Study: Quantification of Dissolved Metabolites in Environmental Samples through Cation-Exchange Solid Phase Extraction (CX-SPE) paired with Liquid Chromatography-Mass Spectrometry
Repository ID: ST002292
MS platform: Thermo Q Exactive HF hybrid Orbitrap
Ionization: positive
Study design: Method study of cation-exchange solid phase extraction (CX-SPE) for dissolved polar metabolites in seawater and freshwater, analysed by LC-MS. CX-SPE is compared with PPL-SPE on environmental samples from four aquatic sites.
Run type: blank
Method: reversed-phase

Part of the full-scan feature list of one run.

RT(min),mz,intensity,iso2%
2.60,222.530,2.5e5,-
2.60,314.218,1.9e5,-
2.60,113.060,1.3e5,-
2.60,171.102,1.1e5,-
2.60,303.142,4.3e5,-
2.60,167.549,2.2e5,-
2.60,281.160,1.2e5,-
2.60,119.683,9.8e4,-
2.60,96.961,9.5e4,-
2.61,319.173,2.2e5,-
2.62,177.010,1.1e5,-
2.62,232.120,9.4e4,-
2.64,92.523,1.3e5,-
2.64,297.085,9.8e4,-
2.65,148.977,2.8e5,-
2.65,208.989,9.9e4,-
2.65,317.451,9.9e4,-
2.67,206.474,1.1e5,-
2.68,104.031,1.6e5,-
2.68,139.988,1.1e5,-
2.68,195.994,1.0e5,-
2.69,179.037,1.5e5,-
2.69,177.011,1.3e5,-
2.69,149.024,9.5e4,-
2.70,219.048,3.4e5,-
2.70,110.522,1.3e5,-
2.70,275.938,9.7e4,-
2.71,155.107,9.8e4,-
2.72,222.531,2.4e5,-
2.73,110.522,1.0e5,-
2.74,219.048,2.9e5,-
2.75,197.500,1.2e5,-
2.75,376.953,1.2e5,-
2.76,149.024,1.1e5,-
2.76,232.481,9.5e4,-
2.77,165.985,4.1e5,-
2.77,152.016,1.1e5,-
2.77,109.023,1.1e5,-
2.77,158.520,1.3e5,-
2.77,110.522,1.2e5,-
2.77,177.011,1.2e5,-
2.77,290.061,1.1e5,-
2.77,120.366,9.6e4,-
2.77,185.982,9.6e4,-
2.78,160.031,1.0e5,-
2.78,308.446,9.8e4,-
2.78,394.213,1.4e5,-
2.78,360.918,9.4e4,-
2.79,282.440,9.5e4,-
2.79,416.286,2.1e5,-
2.79,149.035,9.8e4,-
2.80,371.228,3.6e5,-
2.80,208.989,1.0e5,-
2.80,139.988,9.5e4,-
2.80,219.048,3.0e5,-
2.80,110.522,1.4e5,-
2.81,254.946,1.2e5,-
2.82,222.532,2.3e5,-
2.82,119.040,9.4e4,-
2.84,232.482,1.0e5,-
2.84,219.048,2.7e5,-
2.85,156.987,2.0e5,-
2.86,130.967,2.1e5,-
2.87,99.014,1.0e5,-
2.88,158.521,1.1e5,-
2.88,229.477,1.0e5,-
2.88,165.985,3.2e5,-
2.88,275.967,1.3e5,-
2.89,121.021,3.8e5,-
2.89,259.076,1.2e5,-
2.89,110.522,1.2e5,-
2.89,297.085,1.1e5,-
2.89,153.091,1.7e5,-
2.89,139.988,1.1e5,-
2.89,385.207,1.1e5,-
2.90,163.003,3.1e5,-
2.90,402.234,5.5e5,-
2.91,121.008,1.2e5,-
2.91,407.189,9.9e4,-
2.92,167.025,1.1e5,-
2.92,128.107,2.4e5,-
2.92,139.988,1.2e5,-
2.92,171.102,1.0e5,-
2.92,374.907,1.0e5,-
2.92,317.451,9.8e4,-
2.93,110.522,1.3e5,-
2.94,156.987,1.9e5,-
2.94,158.521,1.2e5,-
2.95,233.097,3.1e5,-
2.95,180.160,1.3e5,-
2.95,104.031,1.2e5,-
2.95,164.136,1.2e5,-
2.95,185.115,3.5e5,-
2.95,177.010,1.1e5,-
2.95,444.915,9.7e4,-
2.96,185.982,1.3e5,-
2.96,219.048,3.1e5,-
2.96,208.191,2.1e5,-
2.96,206.474,1.4e5,-
2.97,123.023,1.0e5,-
2.97,141.959,4.7e5,-
2.97,107.071,1.2e5,-
2.98,349.073,1.1e5,-
2.99,165.046,1.3e5,-
2.99,143.107,1.2e5,-
3.00,219.048,2.9e5,-
3.00,335.933,1.2e5,-
3.00,209.008,9.9e4,-
3.00,182.948,9.6e4,-
3.00,214.029,9.4e4,-
3.01,174.474,1.1e5,-
3.01,361.616,1.5e5,-
3.01,104.031,1.4e5,-
3.01,325.963,9.8e4,-
3.02,157.047,1.6e5,-
3.02,139.988,1.2e5,-
3.02,151.090,1.1e5,-
3.02,172.032,1.5e5,-
3.02,249.334,1.2e5,-
3.02,544.912,1.1e5,-
3.04,196.091,5.4e5,-
3.04,219.048,3.0e5,-
3.04,222.532,2.5e5,-
3.04,148.523,1.1e5,-
3.04,307.081,1.0e5,-
3.05,165.985,3.3e5,-
3.05,151.091,1.2e5,-
3.05,284.065,4.5e5,-
3.06,150.085,4.5e5,-
3.06,256.070,1.5e5,-
3.06,177.011,1.2e5,-
3.06,187.993,1.1e5,-
3.07,185.982,1.0e5,-
3.08,200.201,1.2e5,-
3.08,195.045,1.1e5,-
3.08,147.102,9.7e4,-
3.08,95.086,9.5e4,-
3.09,220.472,3.9e5,-
3.09,119.040,1.0e5,-
3.10,229.065,1.0e5,-
3.10,141.091,9.6e4,-
3.11,204.951,1.6e5,-
3.12,271.972,1.3e5,-
3.12,545.411,1.1e5,-
3.12,222.532,2.4e5,-
3.12,149.971,9.6e4,-
3.13,139.988,1.0e5,-
3.14,335.934,1.2e5,-
3.14,198.958,9.6e4,-
3.15,334.961,2.5e5,-
3.15,204.009,1.5e5,-
3.15,209.982,1.0e5,-
3.16,291.445,1.0e5,-
3.16,109.023,9.9e4,-
3.17,156.987,2.1e5,-
3.17,232.977,9.8e4,-
3.18,110.522,1.6e5,-
3.18,158.521,1.2e5,-
3.18,139.988,9.9e4,-
3.19,219.048,3.2e5,-
3.19,152.017,9.8e4,-
3.20,100.510,1.0e5,-
3.21,163.003,2.7e5,-
3.22,215.090,3.4e5,-
3.22,204.008,1.7e5,-
3.23,123.044,3.9e5,-
3.23,139.988,1.0e5,-
3.23,249.334,1.2e5,-
3.23,124.015,1.2e5,-
3.24,257.060,1.2e5,-
3.25,204.008,1.6e5,-
3.26,222.532,2.3e5,-
3.26,130.123,2.2e5,-
3.26,158.521,1.5e5,-
3.26,121.008,9.8e4,-
3.27,158.107,2.0e5,-
3.27,165.985,3.5e5,-
3.27,120.093,1.4e5,-
3.28,157.898,2.5e5,-
3.28,219.048,2.4e5,-
3.28,119.954,1.9e5,-
3.28,369.288,1.0e5,-
3.28,102.533,1.3e5,-
3.30,104.031,1.4e5,-
3.30,121.021,2.8e5,-
3.30,324.924,9.8e4,-
3.31,164.144,2.5e5,-
3.31,142.949,1.6e5,-
3.31,129.930,1.1e5,-
3.31,165.985,3.0e5,-
3.31,110.522,1.5e5,-
3.31,96.962,1.0e5,-
3.31,308.446,9.6e4,-
3.32,136.524,1.2e5,-
3.33,129.052,1.2e5,-
3.33,136.103,5.4e5,-
3.33,165.985,2.8e5,-
3.35,149.024,9.7e4,-
3.35,146.032,9.4e4,-
3.35,121.021,2.8e5,-
